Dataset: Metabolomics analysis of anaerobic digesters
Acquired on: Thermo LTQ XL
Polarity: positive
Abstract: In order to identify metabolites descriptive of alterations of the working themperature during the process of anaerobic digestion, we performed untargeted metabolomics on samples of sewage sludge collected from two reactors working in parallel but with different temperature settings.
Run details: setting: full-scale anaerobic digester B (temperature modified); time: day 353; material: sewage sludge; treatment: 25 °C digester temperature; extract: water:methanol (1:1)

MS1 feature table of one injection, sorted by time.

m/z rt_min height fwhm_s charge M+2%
420.970 13.71 1.9e4 31 - -
200.030 13.71 1.7e4 12 - -
114.091 13.71 1.0e4 6 - -
200.105 13.71 1.0e4 38 - -
301.984 13.71 9.7e3 11 - -
131.117 13.73 7.7e4 18 - -
294.929 13.73 5.0e4 199 - -
384.082 13.73 4.1e4 38 - -
164.106 13.73 4.1e4 5 - -
98.975 13.73 3.8e4 9 - -
104.107 13.73 2.6e4 6 - -
146.094 13.73 1.2e4 21 - -
193.143 13.73 1.2e4 34 - -
81.520 13.73 1.2e4 8 - -
572.942 13.73 1.1e4 41 - -
590.426 13.73 9.4e3 11 - -
278.955 13.74 1.1e5 47 - -
200.042 13.74 1.5e4 17 - -
146.099 13.74 1.4e4 18 - -
274.274 13.74 1.2e4 43 - -
261.131 13.74 1.1e4 9 - -
98.974 13.74 9.8e3 13 - -
185.021 13.76 1.3e4 13 - -
98.000 13.76 8.5e3 9 - -
178.125 13.77 4.2e4 58 - -
218.996 13.77 1.6e4 31 - -
370.295 13.77 1.0e4 34 - -
81.988 13.79 6.4e4 31 - -
220.021 13.79 2.7e4 20 - -
158.984 13.80 1.4e4 20 - -
151.096 13.80 1.4e4 36 - -
223.010 13.80 1.3e4 39 - -
222.026 13.80 1.2e4 12 - -
191.022 13.80 1.2e4 16 - -
102.033 13.80 9.5e3 10 - -
158.012 13.82 2.6e5 20 - -
165.109 13.82 2.2e5 7 - -
325.073 13.82 3.3e4 21 - -
200.014 13.82 1.6e4 9 - -
241.529 13.82 1.5e4 33 - -
257.968 13.82 1.3e4 18 - -
277.478 13.82 1.2e4 14 - -
139.999 13.82 1.1e4 9 - -
199.941 13.82 8.6e3 13 - -
136.940 13.83 1.9e5 14 - -
200.019 13.83 4.7e4 12 - -
98.975 13.83 3.4e4 5 - -
286.121 13.83 2.0e4 21 - -
222.152 13.83 9.6e3 8 - -
200.027 13.85 4.7e4 19 - -
200.018 13.85 4.2e4 13 - -
436.944 13.85 2.5e4 6 - -
240.015 13.85 2.4e4 42 - -
200.032 13.85 1.6e4 19 - -
143.994 13.85 1.3e4 12 - -
284.085 13.85 1.2e4 40 - -
165.109 13.86 2.2e5 4 - -
197.956 13.86 1.6e4 31 - -
240.999 13.88 1.4e5 89 1 -
158.985 13.88 2.6e4 12 - -
59.061 13.88 2.2e4 5 - -
260.197 13.88 2.0e4 34 - -
64.017 13.88 1.5e4 3 - -
200.006 13.88 8.6e3 12 - -
96.922 13.89 2.3e4 10 - -
330.897 13.89 1.3e4 6 - -
376.933 13.89 1.1e4 11 - -
568.332 13.89 1.0e4 9 - -
146.093 13.91 1.7e4 13 - -
524.306 13.91 1.2e4 17 - -
179.035 13.91 9.2e3 15 - -
101.071 13.92 3.7e4 20 - -
181.981 13.92 1.6e4 16 - -
218.997 13.92 1.6e4 11 - -
398.989 13.92 1.4e4 11 - -
320.978 13.92 1.0e4 12 - -
166.115 13.94 8.5e3 12 - -
118.086 13.95 3.1e4 37 - -
611.355 13.95 2.1e4 18 - -
166.113 13.95 1.7e4 24 - -
165.116 13.95 1.2e4 42 - -
590.425 13.96 1.0e4 12 - -
326.068 13.99 2.0e4 47 - -
303.068 13.99 2.0e4 11 - -
256.948 13.99 1.5e4 8 - -
287.116 14.01 8.0e4 4 - -
197.960 14.01 1.2e4 35 - -
98.975 14.02 3.2e4 6 - -
158.012 14.04 2.1e5 7 - -
256.953 14.04 1.3e4 20 - -
568.332 14.04 9.3e3 7 - -
261.047 14.05 1.5e4 8 - -
286.107 14.05 1.3e4 13 - -
200.014 14.05 1.0e4 12 - -
158.984 14.07 1.7e4 15 - -
101.071 14.08 4.2e4 24 - -
98.975 14.08 2.0e4 5 - -
165.109 14.10 2.2e5 20 - -
164.116 14.10 2.4e4 27 - -
164.123 14.10 1.0e4 12 - -
268.103 14.11 1.1e4 5 - -
164.121 14.11 1.1e4 10 - -
301.008 14.11 1.1e4 16 - -
207.159 14.11 1.0e4 12 - -
261.131 14.11 9.5e3 26 - -
192.141 14.13 7.3e4 44 - -
112.895 14.13 1.7e4 28 - -
325.073 14.14 2.1e4 12 - -
317.989 14.14 1.7e4 41 - -
242.003 14.14 1.2e4 19 - -
180.978 14.19 2.7e5 4 - -
200.018 14.20 3.5e4 10 - -
59.061 14.20 2.9e4 6 - -
131.118 14.22 1.8e4 9 - -
117.113 14.22 1.7e4 6 - -
288.117 14.22 1.4e4 24 - -
90.526 14.22 1.3e4 5 - -
139.992 14.22 1.0e4 8 - -
398.988 14.22 8.8e3 10 - -
204.141 14.23 2.1e4 8 - -
82.026 14.23 1.4e4 22 - -
164.107 14.25 5.9e4 11 - -
139.990 14.25 1.1e4 19 - -
158.012 14.26 2.3e5 15 - -
256.947 14.26 1.5e4 13 - -
98.975 14.28 3.3e4 12 - -
256.951 14.28 1.4e4 12 - -
217.104 14.28 9.6e3 10 - -
166.106 14.29 1.3e5 54 - -
164.104 14.29 3.0e4 12 - -
325.073 14.29 1.9e4 9 - -
114.893 14.29 9.7e3 17 - -
200.018 14.31 3.6e4 6 - -
200.042 14.31 1.5e4 17 - -
139.991 14.31 1.3e4 21 - -
200.008 14.31 9.9e3 15 - -
197.960 14.31 9.7e3 7 - -
77.071 14.32 2.5e4 21 - -
112.896 14.32 1.3e4 8 - -
239.106 14.32 1.2e4 20 - -
153.090 14.32 1.2e4 47 - -
200.034 14.32 1.1e4 10 - -
590.425 14.32 9.6e3 10 - -
376.933 14.32 8.6e3 9 - -
261.047 14.33 1.2e4 12 - -
61.047 14.33 1.0e4 15 - -
168.122 14.33 1.0e4 24 - -
324.061 14.33 8.9e3 27 - -
105.042 14.35 3.2e4 34 - -
218.974 14.35 1.6e4 7 - -
256.954 14.35 1.5e4 11 - -
102.034 14.35 1.4e4 8 - -
256.939 14.35 1.3e4 15 - -
274.274 14.35 1.2e4 23 - -
199.001 14.35 1.1e4 31 - -
568.332 14.36 8.9e3 8 - -
98.975 14.38 4.0e4 4 - -
114.091 14.38 1.6e4 18 - -
82.026 14.38 1.4e4 19 - -
223.011 14.38 1.2e4 6 - -
122.964 14.38 8.6e3 11 - -
158.981 14.39 9.1e3 21 - -
200.019 14.41 3.8e4 14 - -
286.106 14.41 1.2e4 22 - -
202.969 14.41 1.1e4 7 - -
306.264 14.41 9.6e3 7 - -
167.110 14.41 9.1e3 16 - -
142.034 14.42 1.8e4 19 - -
356.472 14.42 1.4e4 12 - -
64.017 14.42 1.1e4 14 - -
165.001 14.42 9.5e3 10 - -
287.116 14.44 6.9e4 4 - -
307.488 14.44 1.5e4 15 - -
414.321 14.44 1.5e4 31 - -
391.284 14.44 1.3e4 90 - -
146.980 14.44 1.1e4 20 - -
164.126 14.44 9.0e3 13 - -
123.091 14.45 4.2e5 12 - -
183.061 14.45 6.6e4 28 - -
202.056 14.45 3.1e4 24 - -
200.041 14.45 1.9e4 25 - -
201.072 14.45 1.8e4 29 - -
192.052 14.45 1.3e4 21 - -
158.012 14.47 3.1e5 14 - -
104.107 14.47 2.7e4 12 - -
242.003 14.47 8.9e3 8 - -
165.109 14.50 2.6e5 20 - -
164.107 14.50 8.4e4 5 - -
165.050 14.50 6.5e4 20 - -
200.019 14.50 5.9e4 8 - -
60.045 14.50 1.6e4 7 - -
300.024 14.50 1.2e4 24 - -
212.087 14.50 1.1e4 13 - -
219.022 14.50 1.1e4 18 - -
282.013 14.51 4.8e4 11 - -
167.048 14.51 1.0e4 18 - -
98.000 14.51 9.2e3 11 - -
184.045 14.53 1.4e5 24 1 -
287.117 14.53 7.6e4 13 - -
301.008 14.53 2.8e4 31 - -
164.171 14.53 1.5e4 128 - -
124.024 14.53 1.2e4 13 - -
551.354 14.53 9.9e3 6 - -
185.059 14.53 9.2e3 12 - -
96.922 14.54 1.9e4 8 - -
246.181 14.54 1.2e4 23 - -
208.557 14.54 9.0e3 13 - -
102.033 14.56 1.0e4 7 - -
200.030 14.57 2.0e4 29 - -
139.989 14.57 1.3e4 34 - -
197.960 14.57 1.2e4 19 - -
568.332 14.57 1.1e4 9 - -
123.091 14.59 3.7e5 5 - -
162.989 14.59 1.6e4 35 - -
455.348 14.59 1.3e4 20 - -
175.119 14.60 3.2e4 17 - -
213.934 14.60 2.0e4 20 - -
200.014 14.60 1.5e4 19 - -
186.043 14.60 1.5e4 15 - -
64.016 14.60 1.4e4 10 - -
218.943 14.60 1.4e4 15 - -
165.109 14.62 2.5e5 6 1 -
164.114 14.62 4.9e4 8 - -
146.093 14.62 2.2e4 7 - -
259.060 14.62 1.8e4 10 - -
139.999 14.62 1.3e4 17 - -
414.935 14.62 9.2e3 20 - -
158.000 14.62 8.7e3 13 - -
241.528 14.63 2.2e4 26 - -
358.368 14.63 1.0e4 5 - -
146.094 14.65 2.8e4 12 - -
150.094 14.65 1.8e4 19 - -
177.007 14.65 1.8e4 9 - -
524.306 14.65 1.5e4 23 - -
200.105 14.65 1.2e4 98 - -
415.958 14.65 1.1e4 11 - -
355.944 14.65 9.7e3 9 - -
202.969 14.65 9.3e3 11 - -
256.949 14.66 2.0e4 14 - -
590.425 14.66 1.2e4 11 - -
83.060 14.66 1.1e4 9 - -
60.057 14.66 1.1e4 7 - -
193.143 14.66 9.6e3 19 - -
512.930 14.68 1.5e4 21 - -
166.107 14.69 1.5e5 93 - -
200.014 14.69 2.3e4 20 - -
90.526 14.69 1.8e4 9 - -
185.021 14.69 1.6e4 11 - -
201.026 14.70 3.0e5 80 - -
204.016 14.70 7.7e4 81 - -
240.015 14.70 2.2e4 47 - -
463.304 14.70 2.1e4 11 - -
339.971 14.70 1.2e4 40 - -
208.013 14.70 1.1e4 24 - -
124.024 14.70 1.1e4 10 - -
123.091 14.72 3.6e5 20 - -
180.978 14.72 3.2e5 49 - -
98.975 14.72 8.3e4 9 - -
186.043 14.72 1.7e4 5 - -
326.068 14.72 1.6e4 10 - -
262.042 14.72 1.5e4 11 - -
268.104 14.72 1.3e4 6 - -
414.321 14.72 1.2e4 15 - -
297.991 14.73 4.1e5 74 - -
165.109 14.73 2.7e5 7 - -
287.117 14.73 7.4e4 34 - -
164.097 14.73 1.1e4 10 - -
200.007 14.73 1.1e4 5 - -
218.975 14.73 1.1e4 11 - -
223.010 14.73 1.1e4 11 - -
157.997 14.73 9.0e3 12 - -
572.942 14.75 1.8e4 31 - -
330.897 14.75 1.1e4 36 - -
256.964 14.76 3.0e5 54 - -
414.954 14.76 6.9e4 43 - -
143.994 14.76 1.7e4 21 - -
356.472 14.76 1.7e4 27 - -
158.984 14.78 2.8e4 19 - -
159.999 14.78 2.1e4 45 - -
102.034 14.78 1.4e4 18 - -
86.517 14.78 1.3e4 28 - -
219.007 14.78 1.2e4 13 - -
386.483 14.78 9.3e3 12 - -
354.941 14.79 1.3e5 72 - -
219.037 14.79 4.5e4 50 - -
182.032 14.79 3.7e4 58 - -
496.956 14.79 2.0e4 62 - -
223.010 14.79 1.8e4 21 - -
301.984 14.79 1.8e4 27 - -
256.955 14.79 1.3e4 9 - -
322.991 14.79 1.0e4 11 - -
316.986 14.81 4.3e5 56 1 -
98.975 14.81 8.0e4 5 - -
237.979 14.81 3.7e4 58 - -
330.336 14.81 1.0e4 19 - -
288.117 14.81 9.4e3 10 - -
260.044 14.82 2.1e5 74 - -
358.012 14.82 3.4e4 50 - -
81.520 14.82 2.5e4 19 - -
200.036 14.82 1.8e4 8 - -
200.063 14.82 1.4e4 16 - -
172.152 14.82 1.0e4 6 - -
251.044 14.82 9.9e3 36 - -
193.143 14.82 9.4e3 9 - -
200.027 14.84 6.1e4 28 - -
141.005 14.84 3.2e4 28 - -
158.986 14.84 3.1e4 30 - -
80.993 14.84 1.3e4 30 - -
131.118 14.84 1.2e4 13 - -
330.897 14.84 1.0e4 8 - -
299.987 14.84 9.4e3 7 - -
200.026 14.85 8.5e4 21 - -
200.019 14.85 6.6e4 19 - -
298.994 14.85 2.8e4 40 - -
77.071 14.85 2.4e4 30 - -
221.022 14.85 9.8e3 14 - -
237.969 14.85 9.3e3 5 - -
202.027 14.87 3.2e4 42 - -
200.029 14.87 2.3e4 7 - -
139.989 14.87 1.5e4 46 - -
411.322 14.87 9.5e3 16 - -
316.002 14.88 6.7e4 68 - -
98.975 14.88 4.3e4 7 - -
191.022 14.88 1.8e4 109 - -
139.992 14.88 1.6e4 58 - -
355.945 14.88 1.2e4 12 - -
165.109 14.90 2.7e5 20 1 -
435.250 14.90 2.3e4 31 - -
140.004 14.90 2.1e4 10 - -
200.042 14.90 1.8e4 14 - -
217.105 14.91 9.7e3 19 - -
217.049 14.93 5.9e4 95 - -
183.047 14.93 2.6e4 22 - -
257.968 14.93 1.9e4 35 - -
590.426 14.93 1.9e4 5 - -
117.114 14.93 1.3e4 12 - -
165.013 14.93 1.0e4 25 - -
194.626 14.93 9.0e3 61 - -
286.107 14.93 9.0e3 7 - -
256.953 14.94 1.9e4 6 - -
458.347 14.94 1.7e4 90 - -
139.991 14.94 1.5e4 11 - -
242.087 14.94 1.5e4 16 - -
164.140 14.94 1.3e4 15 - -
241.049 14.96 6.0e4 83 - -
202.019 14.96 2.6e4 31 - -
512.930 14.96 1.3e4 34 - -
200.034 14.97 1.8e4 19 - -
356.940 14.97 1.6e4 16 - -
219.022 14.97 9.5e3 10 - -
102.033 14.99 1.7e4 4 - -
200.008 14.99 1.3e4 15 - -
130.058 14.99 9.8e3 5 - -
398.989 14.99 8.4e3 11 - -
199.039 15.00 4.1e5 50 - -
474.975 15.00 3.0e4 47 - -
200.032 15.00 2.2e4 26 - -
104.107 15.00 2.0e4 9 - -
261.047 15.00 1.8e4 66 - -
200.036 15.00 1.7e4 20 - -
375.251 15.00 1.1e4 12 - -
181.032 15.00 1.1e4 14 - -
242.003 15.00 9.9e3 9 - -
220.021 15.01 4.7e4 65 1 -
307.488 15.01 2.2e4 25 - -
164.140 15.01 1.4e4 23 - -
181.981 15.01 9.8e3 4 - -
223.011 15.03 1.2e4 8 - -
415.958 15.03 1.0e4 12 - -
377.007 15.04 4.9e4 56 - -
147.112 15.04 3.4e4 12 - -
277.478 15.04 2.1e4 12 - -
524.306 15.04 1.6e4 12 - -
151.096 15.04 1.5e4 83 - -
339.971 15.04 1.3e4 10 - -
391.225 15.04 1.2e4 23 - -
288.118 15.04 1.1e4 7 - -
278.054 15.04 1.1e4 6 - -
376.932 15.04 1.0e4 4 - -
98.975 15.06 4.6e4 4 - -
98.974 15.06 1.1e4 10 - -
200.010 15.06 1.1e4 21 - -
167.110 15.06 8.9e3 7 - -
123.091 15.07 4.3e5 12 - -
90.526 15.07 1.9e4 16 - -
330.897 15.07 1.0e4 8 - -
320.978 15.09 1.8e4 53 - -
164.080 15.09 1.6e4 19 - -
199.982 15.09 1.2e4 33 - -
60.057 15.09 1.1e4 8 - -
60.045 15.09 1.0e4 5 - -
200.064 15.09 1.0e4 8 - -
198.950 15.10 2.6e4 60 - -
164.119 15.10 1.5e4 14 - -
66.149 15.10 1.4e4 272 - -
590.426 15.10 1.2e4 14 - -
257.977 15.10 9.7e3 15 - -
194.627 15.10 9.0e3 13 - -
202.056 15.12 1.1e4 24 - -
158.987 15.15 2.6e4 16 - -
